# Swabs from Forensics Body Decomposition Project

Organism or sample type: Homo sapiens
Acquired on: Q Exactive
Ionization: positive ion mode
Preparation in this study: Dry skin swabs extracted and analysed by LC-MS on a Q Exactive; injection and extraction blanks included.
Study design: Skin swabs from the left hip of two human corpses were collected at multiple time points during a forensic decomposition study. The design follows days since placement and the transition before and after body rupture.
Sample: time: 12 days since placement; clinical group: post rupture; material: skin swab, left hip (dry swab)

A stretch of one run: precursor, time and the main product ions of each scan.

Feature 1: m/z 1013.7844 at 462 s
479.3222	1
729.5110	3
730.5160	1
1013.7825	100

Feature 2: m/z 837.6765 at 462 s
90.9781	2
158.9640	3
200.2372	3
201.2405	3
202.2437	1
226.9513	8
294.9429	1
362.9258	1
430.9127	1
553.4053	1
703.3007	1
793.5048	1
816.8294	1
817.1768	1
837.6788	100

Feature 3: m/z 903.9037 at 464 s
81.0340	4
200.2371	22
201.2405	3
270.3152	100
271.3185	18

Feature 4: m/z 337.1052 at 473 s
84.0821	9
86.0978	5
118.9441	5
136.9550	7
149.0710	23
164.9507	11
213.1164	8
228.8801	5
232.9314	7
246.8889	9
248.8844	8
262.8849	4
272.8718	19
274.8692	17
290.8773	22
292.8753	22
296.1503	72
314.8229	4
314.8615	9
315.8860	12
320.1551	4
337.1039	100

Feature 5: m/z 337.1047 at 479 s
84.9608	2
149.0723	1
200.8860	1
244.8887	1
274.8675	2
287.8363	1
290.8827	4
291.1288	1
292.8784	2
296.1502	19
298.8277	2
300.8272	1
302.8203	2
308.8129	5
314.8211	6
314.8596	4
315.8908	4
318.7962	1
326.8247	4
330.8163	1
332.8288	2
337.1040	100

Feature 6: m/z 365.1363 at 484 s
82.9255	5
84.0819	5
84.9610	6
90.9783	57
115.9706	5
189.0088	6
220.9101	5
220.9372	10
248.9029	6
281.1227	5
293.0805	7
301.1522	26
319.1616	28
343.8871	8
365.1366	100

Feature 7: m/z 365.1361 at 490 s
90.9771	47
129.9037	5
135.0162	7
140.0695	6
275.8924	8
301.1470	10
315.8878	9
319.1614	13
320.8346	6
365.1354	100

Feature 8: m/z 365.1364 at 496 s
90.9772	35
187.1910	4
220.9364	8
247.7320	5
301.1473	8
319.1622	6
337.2086	6
361.8723	7
365.1358	100

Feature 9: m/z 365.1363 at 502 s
79.1036	16
90.9781	100
153.9536	14
173.9825	19
174.1158	19
271.2415	15
294.8689	17
301.1502	30
304.3011	16
319.1589	19

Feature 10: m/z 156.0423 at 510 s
78.9984	6
88.9537	9
90.9482	18
93.0712	5
97.0080	32
97.0652	6
106.9923	40
109.1015	5
111.9686	40
113.9639	61
114.9657	7
115.9643	24
125.0026	94
126.9556	17
129.9789	17
130.0629	14
131.9743	28
133.9517	10
133.9749	11
144.9660	12
151.9625	8
156.0419	100

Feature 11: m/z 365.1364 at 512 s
90.9779	26
220.9371	6
301.1501	9
314.8503	7
319.1608	10
319.1967	6
339.2261	9
343.8888	8
365.1359	100

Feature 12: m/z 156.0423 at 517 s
78.9984	7
88.9528	5
90.9482	18
97.0080	30
97.0653	5
106.9922	43
108.9587	4
110.0729	4
111.9699	26
113.9639	62
114.9670	8
115.9642	25
125.0026	100
126.9555	10
129.9806	11
130.0632	6
131.9743	30
133.9517	7
133.9747	9
144.9660	10
151.9606	5
156.0419	72

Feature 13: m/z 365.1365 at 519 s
89.0185	5
90.9780	29
100.8804	5
120.9894	6
140.0689	6
179.8318	5
339.2224	8
365.1353	100

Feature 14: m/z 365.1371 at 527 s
90.9781	24
101.8590	5
129.8548	5
140.0692	8
214.0154	5
325.8708	6
365.1423	100

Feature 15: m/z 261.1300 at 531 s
81.0715	21
84.9613	100
95.0867	20
116.0541	12
149.0253	41
185.8248	10
237.9126	55
238.9338	37
245.2304	13
254.1342	10
255.9241	12
256.8858	27
256.9449	43

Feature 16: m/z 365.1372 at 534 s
90.9781	22
120.9135	5
140.0695	6
301.1497	6
339.2249	7
365.1357	100
